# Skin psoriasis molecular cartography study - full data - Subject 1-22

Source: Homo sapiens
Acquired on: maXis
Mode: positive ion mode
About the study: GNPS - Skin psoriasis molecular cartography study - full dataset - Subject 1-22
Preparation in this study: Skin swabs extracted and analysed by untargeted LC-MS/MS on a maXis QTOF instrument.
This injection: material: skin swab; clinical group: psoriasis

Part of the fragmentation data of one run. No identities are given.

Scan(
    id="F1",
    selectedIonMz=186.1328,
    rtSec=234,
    mass=[186.131, 163.114, 181.125, 164.114, 145.106, 111.046, 146.106, 97.032, 107.053, 128.092, 139.992],
    intensity=[100, 99, 49, 16, 15, 7, 6, 6, 5, 4, 4]
)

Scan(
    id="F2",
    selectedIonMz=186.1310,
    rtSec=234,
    mass=[163.117, 186.129, 181.126, 145.104, 164.124, 182.131, 179.947, 113.068, 89.039, 112.073, 167.074],
    intensity=[100, 54, 38, 24, 10, 8, 5, 5, 5, 4, 4]
)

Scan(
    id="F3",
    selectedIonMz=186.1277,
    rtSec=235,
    mass=[163.115, 164.118, 181.126, 99.068, 87.023, 125.061, 86.061, 96.995],
    intensity=[100, 18, 14, 7, 6, 5, 4, 4]
)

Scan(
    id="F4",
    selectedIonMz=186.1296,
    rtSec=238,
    mass=[163.114, 186.131, 181.123, 145.104, 164.117, 127.092, 165.127, 103.057],
    intensity=[100, 54, 36, 10, 9, 9, 4, 4]
)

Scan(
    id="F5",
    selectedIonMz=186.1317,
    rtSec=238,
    mass=[163.116, 186.131, 181.125, 145.102, 164.117, 127.094, 182.126, 95.088, 157.129, 79.024, 120.981, 93.036],
    intensity=[100, 79, 45, 13, 11, 8, 6, 5, 5, 4, 4, 4]
)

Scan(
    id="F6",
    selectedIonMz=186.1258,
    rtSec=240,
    mass=[163.114, 186.130, 181.125, 127.094, 145.102, 182.125, 164.114, 146.109, 93.040, 97.043, 167.145],
    intensity=[100, 60, 28, 9, 9, 8, 7, 6, 5, 5, 4]
)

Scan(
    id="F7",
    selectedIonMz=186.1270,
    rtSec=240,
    mass=[163.114, 181.124, 164.110, 145.103, 182.137, 95.018, 107.051, 121.067],
    intensity=[100, 46, 13, 10, 7, 5, 4, 4]
)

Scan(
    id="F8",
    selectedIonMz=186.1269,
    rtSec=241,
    mass=[163.117, 181.127, 164.112, 127.092, 146.104, 89.042, 99.062, 139.077, 145.105, 107.054, 99.078, 166.124, 169.166],
    intensity=[100, 35, 11, 11, 11, 8, 8, 7, 7, 7, 7, 7, 6]
)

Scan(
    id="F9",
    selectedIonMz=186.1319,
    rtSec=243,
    mass=[163.114, 186.130, 181.128, 127.095, 145.107, 164.119, 181.954, 99.063],
    intensity=[100, 57, 49, 18, 14, 7, 6, 4]
)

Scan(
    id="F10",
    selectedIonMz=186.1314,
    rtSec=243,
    mass=[163.113, 186.130, 181.125, 145.106, 127.093, 164.115],
    intensity=[100, 64, 32, 11, 9, 7]
)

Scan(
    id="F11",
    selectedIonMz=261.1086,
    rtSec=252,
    mass=[261.112, 172.990, 243.160, 161.094, 244.125, 214.988, 229.187],
    intensity=[100, 15, 14, 13, 11, 8, 3]
)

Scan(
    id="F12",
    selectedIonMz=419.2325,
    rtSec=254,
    mass=[401.219, 227.132, 213.112, 419.235, 214.123, 386.216, 193.063, 107.083, 402.219, 417.232, 245.138, 237.019, 168.075, 355.228, 371.204, 379.092, 372.028, 158.066],
    intensity=[100, 61, 43, 23, 22, 18, 13, 13, 13, 13, 12, 11, 11, 11, 11, 11, 10, 10]
)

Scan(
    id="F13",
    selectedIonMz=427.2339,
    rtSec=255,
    mass=[427.230, 217.152, 83.051, 359.246, 212.089, 111.079, 175.106, 157.033, 323.067, 349.284, 425.211, 329.058, 257.065, 411.218, 409.340, 384.287, 165.053, 402.276],
    intensity=[100, 13, 12, 12, 11, 11, 11, 9, 9, 9, 8, 7, 6, 6, 6, 6, 5, 5]
)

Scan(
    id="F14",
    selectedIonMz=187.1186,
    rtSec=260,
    mass=[187.122, 163.109, 181.128, 165.120, 127.095, 96.965, 93.033, 127.980],
    intensity=[100, 36, 30, 19, 19, 17, 16, 4]
)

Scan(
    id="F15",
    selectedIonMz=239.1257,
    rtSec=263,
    mass=[239.130, 239.084, 239.229],
    intensity=[100, 22, 4]
)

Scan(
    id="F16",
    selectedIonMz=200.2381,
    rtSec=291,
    mass=[200.238, 177.980],
    intensity=[100, 18]
)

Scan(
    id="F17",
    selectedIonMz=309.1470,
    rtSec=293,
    mass=[162.071, 157.061, 229.081, 161.060, 133.065, 235.085, 273.107, 307.215, 251.064, 292.195, 285.079, 307.158, 201.088, 255.100, 192.086, 259.118, 208.090, 237.112],
    intensity=[100, 44, 43, 42, 34, 32, 29, 28, 27, 27, 26, 26, 25, 25, 22, 22, 22, 21]
)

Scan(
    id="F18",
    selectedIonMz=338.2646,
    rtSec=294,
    mass=[277.143, 229.981, 227.026, 313.215],
    intensity=[100, 82, 76, 41]
)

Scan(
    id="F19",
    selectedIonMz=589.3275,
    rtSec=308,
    mass=[401.216, 227.130, 383.210, 571.313, 402.221, 553.302, 415.229, 397.221, 214.118, 245.137, 384.207, 231.122, 469.748, 228.126, 554.309, 142.022, 265.146, 573.330],
    intensity=[100, 77, 61, 59, 50, 47, 31, 29, 24, 22, 21, 15, 15, 14, 13, 12, 12, 12]
)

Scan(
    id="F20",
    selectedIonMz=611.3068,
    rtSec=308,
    mass=[611.304, 423.199, 424.192, 265.159, 609.309, 224.131, 224.102, 367.282, 211.087, 608.364, 391.178, 224.152, 433.219, 264.104, 251.149, 339.246, 299.060, 405.206],
    intensity=[100, 16, 11, 10, 10, 9, 9, 9, 8, 8, 8, 8, 8, 7, 7, 7, 7, 7]
)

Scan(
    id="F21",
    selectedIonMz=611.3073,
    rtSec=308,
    mass=[611.305, 423.202, 235.129, 437.221, 163.119, 220.908, 133.106, 198.076, 209.164, 197.081, 352.180, 325.198, 211.097, 335.219, 304.232, 277.120, 592.321, 385.247],
    intensity=[100, 22, 10, 10, 9, 9, 8, 7, 7, 7, 7, 7, 6, 6, 5, 5, 5, 5]
)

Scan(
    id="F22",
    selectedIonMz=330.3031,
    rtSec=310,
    mass=[312.290, 294.282, 295.282, 330.301, 292.266, 293.175, 109.096, 213.045, 228.232, 310.292, 253.182, 267.157, 153.088, 193.186, 171.109, 207.171, 233.001, 211.199],
    intensity=[100, 65, 53, 48, 17, 15, 12, 12, 12, 12, 11, 11, 10, 10, 9, 9, 9, 8]
)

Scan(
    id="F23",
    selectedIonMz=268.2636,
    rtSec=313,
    mass=[268.267, 251.078, 149.094, 238.249, 207.147, 227.059, 245.048, 250.262, 119.060],
    intensity=[100, 10, 8, 8, 7, 6, 6, 5, 3]
)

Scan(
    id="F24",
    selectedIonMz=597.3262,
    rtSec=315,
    mass=[597.332, 409.220, 259.132, 371.212, 437.211, 144.997, 182.123, 438.238, 582.078, 371.165, 595.352, 439.175, 231.042, 499.170, 331.097, 263.166, 324.144, 97.065],
    intensity=[100, 26, 20, 20, 19, 17, 17, 17, 17, 16, 16, 15, 15, 14, 13, 12, 12, 11]
)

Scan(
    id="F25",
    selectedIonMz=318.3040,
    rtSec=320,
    mass=[318.303, 282.216, 282.285, 270.275, 136.915, 261.181, 301.300, 287.198],
    intensity=[100, 16, 16, 15, 14, 13, 13, 6]
)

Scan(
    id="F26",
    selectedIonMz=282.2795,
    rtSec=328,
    mass=[282.276, 252.266, 264.263, 139.109, 97.109, 170.190, 184.202, 219.171, 253.265, 266.218, 99.990, 180.034, 254.277, 267.194],
    intensity=[100, 26, 18, 11, 7, 7, 6, 6, 5, 5, 5, 5, 4, 2]
)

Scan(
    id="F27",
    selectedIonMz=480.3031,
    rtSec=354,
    mass=[339.288, 340.299, 282.283, 308.294, 336.205, 269.088, 267.006, 180.034, 198.055, 480.310, 196.141, 327.894, 237.113, 269.198, 441.199, 341.278, 253.149, 461.312],
    intensity=[100, 32, 19, 16, 13, 12, 10, 9, 8, 8, 8, 7, 7, 7, 7, 7, 5, 5]
)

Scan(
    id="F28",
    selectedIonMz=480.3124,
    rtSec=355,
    mass=[339.290, 299.928, 282.284, 340.295, 359.184, 189.133, 121.097, 293.211, 336.158, 363.205, 133.079, 265.254, 480.310, 308.284, 181.051, 382.102, 407.149, 461.289],
    intensity=[100, 26, 25, 20, 19, 17, 15, 14, 14, 13, 12, 11, 10, 9, 9, 9, 9, 9]
)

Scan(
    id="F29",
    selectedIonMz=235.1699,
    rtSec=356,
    mass=[86.097, 216.966, 217.204, 179.107],
    intensity=[100, 82, 55, 48]
)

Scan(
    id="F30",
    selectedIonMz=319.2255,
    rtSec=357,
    mass=[319.226, 231.000, 184.074, 171.102, 255.234, 277.219, 301.209, 314.060],
    intensity=[100, 16, 11, 10, 7, 7, 6, 3]
)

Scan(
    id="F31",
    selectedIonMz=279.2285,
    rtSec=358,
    mass=[279.233, 109.108, 153.091, 191.141, 93.071, 95.085, 163.115, 138.143, 121.099, 219.213, 161.135, 167.101, 149.031, 261.213, 196.983, 179.110, 181.123, 173.147],
    intensity=[100, 28, 25, 23, 20, 18, 18, 17, 17, 17, 15, 13, 13, 13, 12, 12, 10, 7]
)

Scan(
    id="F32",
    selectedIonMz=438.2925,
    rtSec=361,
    mass=[438.299, 266.287, 284.293, 420.287, 395.257, 364.266, 267.293, 155.010, 310.200, 142.026, 293.211, 209.119, 253.178, 391.255],
    intensity=[100, 40, 13, 10, 6, 5, 5, 3, 2, 2, 2, 2, 2, 2]
)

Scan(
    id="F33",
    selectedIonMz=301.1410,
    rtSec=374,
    mass=[301.144, 171.013, 283.158, 177.159, 187.145, 283.226, 284.157, 283.283, 299.131, 89.071, 285.063],
    intensity=[100, 16, 15, 15, 12, 12, 12, 10, 5, 3, 3]
)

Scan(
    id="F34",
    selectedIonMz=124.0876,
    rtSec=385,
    mass=[124.090, 76.479],
    intensity=[100, 2]
)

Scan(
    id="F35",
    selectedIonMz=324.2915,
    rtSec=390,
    mass=[265.248, 191.100, 97.097, 259.023, 299.247, 322.237, 247.912, 81.066, 264.232, 119.087, 322.185, 82.016],
    intensity=[100, 98, 93, 93, 87, 84, 77, 75, 70, 61, 38, 34]
)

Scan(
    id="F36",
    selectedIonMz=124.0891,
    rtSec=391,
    mass=[124.087, 84.961],
    intensity=[100, 6]
)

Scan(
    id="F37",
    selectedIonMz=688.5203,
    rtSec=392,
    mass=[688.527, 133.087, 257.248, 89.062, 220.146, 415.324, 178.112, 203.110, 368.247, 547.336, 631.365, 171.100, 671.490, 327.219, 117.088, 265.157, 667.347, 670.469],
    intensity=[100, 25, 9, 6, 6, 5, 5, 5, 5, 5, 5, 5, 5, 5, 4, 4, 4, 4]
)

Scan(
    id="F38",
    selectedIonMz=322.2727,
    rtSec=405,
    mass=[322.270, 155.142, 212.163, 211.211, 98.984, 207.121, 320.224, 320.178],
    intensity=[100, 10, 6, 4, 4, 4, 3, 2]
)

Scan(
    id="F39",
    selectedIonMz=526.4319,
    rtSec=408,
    mass=[327.202, 526.426, 509.421, 509.379, 89.059, 175.140, 184.210, 173.117, 283.167, 177.108, 282.265, 183.207, 113.128, 511.365, 133.078, 523.350, 421.348, 195.143],
    intensity=[100, 71, 27, 24, 21, 21, 21, 20, 19, 18, 17, 17, 17, 17, 16, 16, 14, 13]
)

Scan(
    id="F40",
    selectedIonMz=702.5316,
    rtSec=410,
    mass=[702.534, 227.122, 686.525, 685.510, 95.049, 481.359, 699.428, 189.112, 453.331, 227.095, 115.115, 510.317, 651.446, 339.221, 159.113, 236.121, 545.245, 487.313],
    intensity=[100, 15, 12, 10, 8, 8, 8, 8, 7, 7, 6, 6, 6, 6, 6, 6, 6, 5]
)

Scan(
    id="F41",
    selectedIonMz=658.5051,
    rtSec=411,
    mass=[658.505, 641.471, 117.094, 315.287, 177.113, 133.086, 642.475, 387.246, 276.152, 242.153, 473.368, 267.155, 641.508, 627.468, 193.157, 184.070, 178.123, 271.261],
    intensity=[100, 19, 13, 13, 13, 12, 11, 9, 8, 8, 8, 7, 7, 7, 6, 6, 6, 6]
)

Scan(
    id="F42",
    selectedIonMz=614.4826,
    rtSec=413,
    mass=[614.476, 598.457, 221.133, 177.107, 192.170, 157.055, 344.247, 133.088, 365.220, 89.058, 370.225, 183.200, 513.307, 240.184, 314.284, 255.168, 421.272, 315.285],
    intensity=[100, 19, 16, 15, 9, 8, 7, 7, 7, 7, 7, 7, 7, 7, 7, 6, 6, 6]
)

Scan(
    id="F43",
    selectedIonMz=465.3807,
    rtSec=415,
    mass=[283.177, 465.384, 133.084, 193.125, 315.291, 403.311, 195.119, 271.274, 239.152, 435.323, 245.219, 177.118, 89.063, 165.093, 316.283, 207.117, 240.145, 377.341],
    intensity=[100, 94, 58, 25, 23, 21, 20, 20, 19, 18, 18, 17, 15, 14, 14, 13, 13, 13]
)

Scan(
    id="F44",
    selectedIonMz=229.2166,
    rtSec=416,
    mass=[229.220, 125.096, 189.044, 93.065, 148.082, 187.166, 213.115, 163.147, 139.132],
    intensity=[100, 34, 23, 19, 18, 17, 14, 12, 5]
)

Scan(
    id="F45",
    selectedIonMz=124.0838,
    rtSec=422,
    mass=[124.086, 115.963, 116.972],
    intensity=[100, 13, 7]
)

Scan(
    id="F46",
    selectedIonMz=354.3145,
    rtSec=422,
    mass=[331.305, 354.319, 313.285, 349.320, 332.316, 117.079, 221.148, 313.114, 113.077, 149.094, 254.143, 179.140, 263.274, 352.279, 333.303, 101.038, 270.257, 249.234],
    intensity=[100, 65, 32, 20, 17, 15, 12, 12, 11, 10, 10, 9, 9, 9, 9, 7, 7, 7]
)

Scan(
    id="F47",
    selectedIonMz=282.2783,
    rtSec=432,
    mass=[282.275, 265.244, 125.097, 156.133, 153.126, 211.910, 240.272, 85.089, 247.230, 266.252, 135.126, 142.117, 168.023, 143.124, 149.129, 111.112, 100.073, 140.153],
    intensity=[100, 20, 10, 8, 6, 6, 6, 6, 6, 5, 5, 5, 5, 5, 4, 4, 4, 4]
)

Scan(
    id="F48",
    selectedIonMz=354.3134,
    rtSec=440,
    mass=[331.302, 313.291, 332.308, 314.292, 117.075, 131.092, 95.014, 127.095, 253.149, 333.296, 153.088, 141.111, 98.105, 97.104, 349.310],
    intensity=[100, 18, 12, 8, 7, 7, 6, 6, 6, 5, 5, 5, 4, 4, 4]
)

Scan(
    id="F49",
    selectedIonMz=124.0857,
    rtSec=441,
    mass=[124.086, 124.038, 123.093],
    intensity=[100, 20, 5]
)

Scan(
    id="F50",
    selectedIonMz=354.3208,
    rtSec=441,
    mass=[331.302, 354.318, 313.291, 332.304, 113.077, 117.071, 111.115, 121.068, 97.043, 131.089, 351.320, 97.021, 285.264],
    intensity=[100, 93, 22, 19, 7, 6, 5, 5, 4, 4, 4, 4, 4]
)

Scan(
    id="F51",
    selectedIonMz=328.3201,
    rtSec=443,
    mass=[328.316, 207.130, 202.165, 273.182, 312.296, 209.095, 95.085, 233.273, 230.100],
    intensity=[100, 15, 14, 11, 9, 8, 6, 5, 4]
)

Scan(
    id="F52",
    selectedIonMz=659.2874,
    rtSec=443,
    mass=[659.295, 293.175, 379.237, 255.163, 335.259, 657.386, 656.463, 235.124, 415.226, 295.244, 195.103, 349.244, 163.145, 167.071, 453.351, 623.445, 583.246, 311.143],
    intensity=[100, 16, 15, 14, 13, 13, 13, 13, 13, 12, 12, 11, 11, 11, 10, 10, 10, 9]
)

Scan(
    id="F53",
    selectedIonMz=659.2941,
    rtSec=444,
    mass=[657.441, 133.107, 656.458, 97.068, 161.121, 594.448, 598.167, 497.384, 433.339, 194.128, 361.236, 317.171, 167.102, 240.047, 200.097, 270.131, 380.151, 386.075],
    intensity=[100, 74, 62, 60, 59, 57, 57, 55, 52, 52, 49, 47, 45, 44, 43, 43, 43, 43]
)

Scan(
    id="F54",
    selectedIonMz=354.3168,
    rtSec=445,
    mass=[331.303, 354.318, 332.310, 313.289, 111.062, 99.064, 150.135, 333.304, 349.305, 125.133, 286.262, 163.115, 101.042, 117.080, 251.272, 113.078, 255.132, 79.018],
    intensity=[100, 76, 38, 20, 11, 8, 6, 5, 5, 5, 5, 5, 4, 4, 4, 4, 4, 4]
)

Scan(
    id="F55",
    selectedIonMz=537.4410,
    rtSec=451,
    mass=[537.434, 535.336, 134.091, 343.326, 283.267, 133.083, 217.126, 327.202, 535.385, 113.134, 223.086, 101.060, 299.303, 431.378, 284.196, 479.357, 375.301, 405.364],
    intensity=[100, 90, 53, 51, 38, 35, 35, 27, 27, 26, 25, 23, 22, 22, 20, 20, 20, 20]
)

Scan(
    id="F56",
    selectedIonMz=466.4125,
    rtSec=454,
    mass=[449.386, 450.388, 239.148, 466.414, 133.085, 177.111, 119.092, 215.059, 168.037, 450.297, 451.394, 299.300, 420.013, 211.128, 142.169, 366.328, 195.134, 224.206],
    intensity=[100, 33, 30, 23, 22, 14, 9, 7, 7, 7, 6, 6, 6, 6, 6, 6, 5, 5]
)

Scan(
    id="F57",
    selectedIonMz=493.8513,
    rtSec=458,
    mass=[89.058, 177.114, 133.085, 113.129, 485.345, 265.167, 373.213, 333.192, 210.116, 448.296, 366.257, 377.220, 93.069, 485.859, 283.174, 225.249, 481.270, 357.340],
    intensity=[100, 94, 55, 52, 44, 35, 33, 32, 29, 28, 25, 23, 22, 22, 22, 21, 21, 21]
)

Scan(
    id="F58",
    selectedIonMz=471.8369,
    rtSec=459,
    mass=[254.142, 89.059, 178.117, 422.248, 265.180, 421.246, 153.165, 177.110, 437.250, 97.102, 133.086, 333.191, 351.208, 461.342, 127.144, 221.202, 273.194, 176.157],
    intensity=[100, 86, 83, 76, 75, 71, 64, 60, 58, 57, 54, 54, 54, 54, 52, 52, 48, 47]
)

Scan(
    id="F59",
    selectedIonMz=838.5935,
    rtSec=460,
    mass=[838.596, 835.638, 834.642, 835.565, 835.695, 836.541, 523.366, 251.176, 275.201, 313.216, 836.021, 175.130, 151.072, 261.107, 339.296, 153.055, 187.147, 837.036],
    intensity=[100, 3, 3, 3, 3, 2, 2, 2, 2, 2, 2, 2, 2, 2, 2, 1, 1, 1]
)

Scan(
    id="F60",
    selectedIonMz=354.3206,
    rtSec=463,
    mass=[354.320, 331.303, 313.292, 131.089, 332.300, 251.279, 111.118, 127.094, 103.058, 237.219, 245.230, 101.046, 319.302, 221.198, 337.139, 150.138, 107.053, 349.291],
    intensity=[100, 63, 17, 13, 11, 8, 8, 7, 6, 6, 6, 5, 5, 5, 5, 4, 4, 4]
)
